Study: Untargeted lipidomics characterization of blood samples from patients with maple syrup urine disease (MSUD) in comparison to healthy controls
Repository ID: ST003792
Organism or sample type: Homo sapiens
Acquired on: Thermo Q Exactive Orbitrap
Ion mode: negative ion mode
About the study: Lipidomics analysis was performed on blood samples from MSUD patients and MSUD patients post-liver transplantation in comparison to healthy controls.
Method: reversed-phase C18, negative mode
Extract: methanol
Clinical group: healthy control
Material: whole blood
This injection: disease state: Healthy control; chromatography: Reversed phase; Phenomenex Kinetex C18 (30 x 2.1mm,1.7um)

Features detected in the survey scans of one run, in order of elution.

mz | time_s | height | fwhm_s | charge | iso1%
317.161 | 26 | 2.0e4 | 8 | - | -
451.211 | 26 | 1.9e4 | 8 | - | -
613.141 | 26 | 1.4e4 | 8 | - | -
397.206 | 27 | 8.4e4 | 5 | 1 | 20
167.107 | 27 | 7.5e4 | 6 | - | -
197.118 | 27 | 4.4e4 | 10 | - | -
234.064 | 27 | 2.5e4 | 4 | - | -
253.145 | 27 | 2.4e4 | 5 | - | -
611.252 | 27 | 2.4e4 | 4 | - | -
245.104 | 27 | 1.6e4 | 3 | - | -
225.061 | 27 | 1.4e4 | 3 | - | -
467.151 | 27 | 2.7e4 | 4 | - | -
305.143 | 27 | 1.8e4 | 3 | - | -
371.190 | 28 | 9.1e4 | 4 | 1 | 23
195.050 | 28 | 2.8e4 | 16 | - | -
548.264 | 28 | 1.8e5 | 16 | 1 | 29
355.250 | 28 | 2.0e4 | 5 | - | -
309.208 | 29 | 1.6e5 | 7 | 1 | 20
151.050 | 29 | 6.5e4 | 44 | - | -
650.332 | 29 | 4.6e4 | 13 | 1 | 35
269.088 | 29 | 3.7e4 | 8 | - | -
313.120 | 29 | 1.9e4 | 9 | - | -
154.050 | 29 | 1.7e4 | 40 | - | -
170.093 | 29 | 1.3e4 | 2 | - | -
165.085 | 29 | 1.2e4 | 4 | - | -
293.176 | 29 | 3.7e4 | 5 | - | -
407.281 | 29 | 2.2e4 | 6 | - | -
152.045 | 29 | 1.6e4 | 4 | - | -
389.271 | 29 | 4.3e4 | 4 | - | -
630.307 | 29 | 3.7e4 | 5 | 1 | 40
597.365 | 29 | 2.6e4 | 3 | - | -
277.074 | 29 | 2.1e4 | 5 | - | -
285.990 | 29 | 1.9e4 | 19 | - | -
165.055 | 29 | 1.8e4 | 7 | - | -
354.062 | 29 | 1.6e4 | 16 | - | -
217.029 | 30 | 3.8e4 | 9 | - | -
225.149 | 30 | 2.5e4 | 8 | - | -
157.035 | 30 | 2.0e4 | 93 | - | -
193.123 | 30 | 2.3e4 | 8 | - | -
353.234 | 31 | 2.3e5 | 9 | 1 | 23
673.188 | 31 | 9.0e4 | 5 | 1 | 48
149.047 | 31 | 3.5e4 | 5 | - | -
652.348 | 31 | 3.3e4 | 12 | - | -
197.031 | 31 | 1.6e4 | 9 | - | -
465.226 | 31 | 1.4e4 | 7 | - | -
551.283 | 31 | 1.3e4 | 4 | - | -
165.074 | 31 | 1.2e4 | 5 | - | -
283.258 | 31 | 1.1e4 | 7 | - | -
576.295 | 31 | 4.5e4 | 44 | 1 | 34
545.180 | 31 | 4.1e4 | 4 | - | -
169.122 | 31 | 2.9e4 | 11 | - | -
333.208 | 31 | 2.9e4 | 19 | - | -
529.206 | 31 | 2.3e4 | 4 | - | -
297.207 | 31 | 2.2e4 | 9 | - | -
207.139 | 31 | 1.7e4 | 6 | - | -
643.278 | 31 | 1.5e4 | 5 | - | -
181.086 | 31 | 1.5e4 | 9 | - | -
253.181 | 31 | 1.3e4 | 4 | - | -
574.279 | 32 | 4.2e4 | 17 | - | -
377.234 | 32 | 3.9e4 | 18 | - | -
162.892 | 32 | 2.2e4 | 40 | - | -
362.970 | 32 | 2.2e4 | 6 | - | -
132.867 | 32 | 2.0e4 | 8 | - | -
576.260 | 32 | 1.4e4 | 8 | - | -
195.138 | 32 | 1.4e4 | 6 | - | -
263.106 | 32 | 1.4e4 | 4 | - | -
229.144 | 32 | 1.1e4 | 5 | - | -
225.186 | 32 | 1.0e4 | 3 | - | -
241.072 | 33 | 7.0e4 | 9 | 2 | 27
135.044 | 33 | 4.2e4 | 125 | - | -
717.315 | 33 | 1.8e4 | 3 | - | -
313.239 | 33 | 1.1e5 | 11 | 1 | 20
318.980 | 33 | 4.8e4 | 5 | - | -
483.152 | 33 | 3.8e4 | 8 | 1 | 37
327.135 | 33 | 2.6e4 | 6 | - | -
162.048 | 33 | 1.1e4 | 5 | - | -
321.207 | 33 | 9.7e3 | 2 | - | -
546.284 | 33 | 1.0e5 | 4 | 1 | 31
182.082 | 33 | 2.5e4 | 51 | - | -
186.113 | 33 | 1.5e4 | 39 | - | -
611.379 | 33 | 1.4e4 | 4 | - | -
484.284 | 33 | 1.2e4 | 3 | - | -
247.072 | 33 | 1.1e4 | 5 | - | -
530.311 | 34 | 5.5e4 | 4 | 1 | 37
428.238 | 34 | 3.0e4 | 9 | - | -
430.297 | 34 | 1.7e4 | 3 | - | -
158.071 | 34 | 1.1e4 | 4 | - | -
192.066 | 34 | 2.3e5 | 7 | 1 | 11
355.170 | 34 | 2.8e4 | 5 | - | -
161.893 | 34 | 8.7e3 | 5 | - | -
395.190 | 35 | 2.6e4 | 6 | - | -
245.155 | 35 | 1.4e4 | 3 | - | -
510.285 | 35 | 1.3e4 | 10 | - | -
336.227 | 35 | 1.9e4 | 7 | - | -
307.192 | 35 | 1.8e4 | 9 | - | -
170.081 | 35 | 1.7e4 | 42 | - | -
578.310 | 35 | 1.2e4 | 11 | - | -
255.222 | 36 | 1.1e4 | 20 | - | -
329.197 | 36 | 1.0e4 | 4 | - | -
182.118 | 36 | 9.1e3 | 5 | - | -
286.203 | 36 | 1.9e4 | 5 | - | -
580.293 | 36 | 1.7e4 | 4 | - | -
288.182 | 36 | 1.3e4 | 4 | - | -
282.146 | 36 | 1.2e4 | 9 | - | -
211.097 | 36 | 9.8e3 | 3 | - | -
315.182 | 36 | 9.8e3 | 4 | - | -
255.124 | 36 | 9.3e3 | 3 | - | -
459.261 | 37 | 1.5e5 | 11 | 1 | 27
155.045 | 37 | 1.2e4 | 39 | - | -
449.150 | 37 | 1.1e4 | 4 | - | -
492.237 | 37 | 1.9e4 | 10 | - | -
611.252 | 37 | 1.4e4 | 4 | - | -
596.267 | 37 | 1.3e4 | 4 | - | -
208.098 | 38 | 2.1e4 | 7 | - | -
724.185 | 38 | 1.8e4 | 17 | - | -
337.239 | 38 | 1.7e4 | 13 | - | -
185.111 | 38 | 1.2e4 | 5 | - | -
183.138 | 38 | 1.1e4 | 9 | - | -
611.340 | 38 | 4.6e4 | 14 | 1 | 24
294.620 | 38 | 1.6e4 | 2 | - | -
174.113 | 38 | 1.1e4 | 12 | - | -
149.008 | 38 | 9.4e3 | 3 | - | -
530.253 | 38 | 1.6e4 | 8 | - | -
301.159 | 39 | 1.4e4 | 4 | - | -
426.265 | 39 | 1.8e4 | 5 | - | -
204.026 | 39 | 1.7e4 | 35 | - | -
173.092 | 39 | 1.4e4 | 40 | - | -
156.894 | 39 | 1.3e4 | 39 | - | -
188.129 | 39 | 1.0e4 | 16 | - | -
202.072 | 39 | 8.7e3 | 5 | - | -
159.014 | 40 | 1.9e4 | 50 | - | -
229.119 | 40 | 1.7e4 | 37 | - | -
219.114 | 40 | 1.1e4 | 8 | - | -
610.337 | 40 | 1.5e5 | 15 | - | -
175.087 | 40 | 1.5e4 | 32 | - | -
267.135 | 40 | 1.1e4 | 7 | - | -
162.048 | 40 | 9.5e3 | 9 | - | -
207.125 | 41 | 1.5e4 | 28 | - | -
195.138 | 41 | 1.3e4 | 36 | - | -
310.178 | 41 | 1.3e4 | 29 | - | -
228.160 | 41 | 1.2e4 | 42 | - | -
280.167 | 41 | 1.0e4 | 3 | - | -
185.092 | 41 | 2.5e4 | 39 | - | -
210.088 | 41 | 1.5e4 | 30 | - | -
611.379 | 41 | 1.5e4 | 5 | - | -
216.114 | 41 | 1.3e4 | 22 | - | -
142.086 | 41 | 1.1e4 | 8 | - | -
235.145 | 41 | 9.6e3 | 4 | - | -
481.281 | 42 | 4.3e4 | 5 | 1 | 41
283.167 | 42 | 2.2e4 | 40 | - | -
159.893 | 42 | 1.6e4 | 40 | - | -
160.892 | 42 | 1.6e4 | 38 | - | -
130.050 | 42 | 1.5e4 | 37 | - | -
251.152 | 42 | 1.1e4 | 10 | - | -
133.013 | 42 | 1.0e4 | 6 | - | -
210.113 | 42 | 1.0e4 | 6 | - | -
187.108 | 42 | 9.8e3 | 4 | - | -
214.108 | 42 | 9.4e3 | 8 | - | -
270.252 | 42 | 9.2e3 | 3 | - | -
198.124 | 42 | 9.1e3 | 3 | - | -
125.034 | 42 | 1.2e4 | 32 | - | -
329.249 | 42 | 1.1e4 | 3 | - | -
182.118 | 42 | 9.2e3 | 2 | - | -
508.268 | 43 | 6.2e4 | 17 | 1 | 27
228.124 | 43 | 2.3e4 | 48 | - | -
246.125 | 43 | 1.5e4 | 30 | - | -
180.102 | 43 | 1.5e4 | 38 | - | -
151.070 | 43 | 1.5e4 | 37 | - | -
241.156 | 43 | 1.3e4 | 23 | - | -
223.120 | 43 | 1.2e4 | 20 | - | -
226.145 | 43 | 1.0e4 | 11 | - | -
145.076 | 43 | 1.0e4 | 10 | - | -
241.145 | 43 | 8.9e3 | 4 | - | -
236.140 | 43 | 4.9e4 | 42 | - | -
224.104 | 43 | 1.9e4 | 35 | - | -
244.120 | 43 | 1.5e4 | 37 | - | -
245.150 | 43 | 1.3e4 | 28 | - | -
299.259 | 43 | 1.0e4 | 2 | - | -
294.146 | 43 | 9.6e3 | 9 | - | -
389.271 | 43 | 1.7e4 | 6 | - | -
591.355 | 43 | 1.4e4 | 5 | - | -
185.111 | 43 | 1.1e4 | 10 | - | -
162.000 | 43 | 1.0e4 | 9 | - | -
191.101 | 43 | 1.0e4 | 7 | - | -
237.124 | 44 | 1.8e4 | 35 | - | -
225.161 | 44 | 1.5e4 | 39 | - | -
218.104 | 44 | 9.1e3 | 3 | - | -
279.146 | 44 | 8.9e3 | 13 | - | -
497.168 | 44 | 1.8e5 | 14 | 1 | 28
267.114 | 44 | 1.1e5 | 10 | 1 | 22
248.582 | 44 | 7.8e4 | 14 | - | -
409.200 | 44 | 1.9e4 | 14 | - | -
131.060 | 44 | 1.6e4 | 39 | - | -
277.167 | 44 | 1.2e4 | 21 | - | -
193.123 | 44 | 1.1e4 | 6 | - | -
167.118 | 45 | 1.2e4 | 8 | - | -
249.078 | 45 | 2.6e4 | 11 | - | -
179.101 | 45 | 2.6e4 | 35 | - | -
179.093 | 45 | 2.3e4 | 35 | - | -
205.072 | 45 | 1.3e4 | 14 | - | -
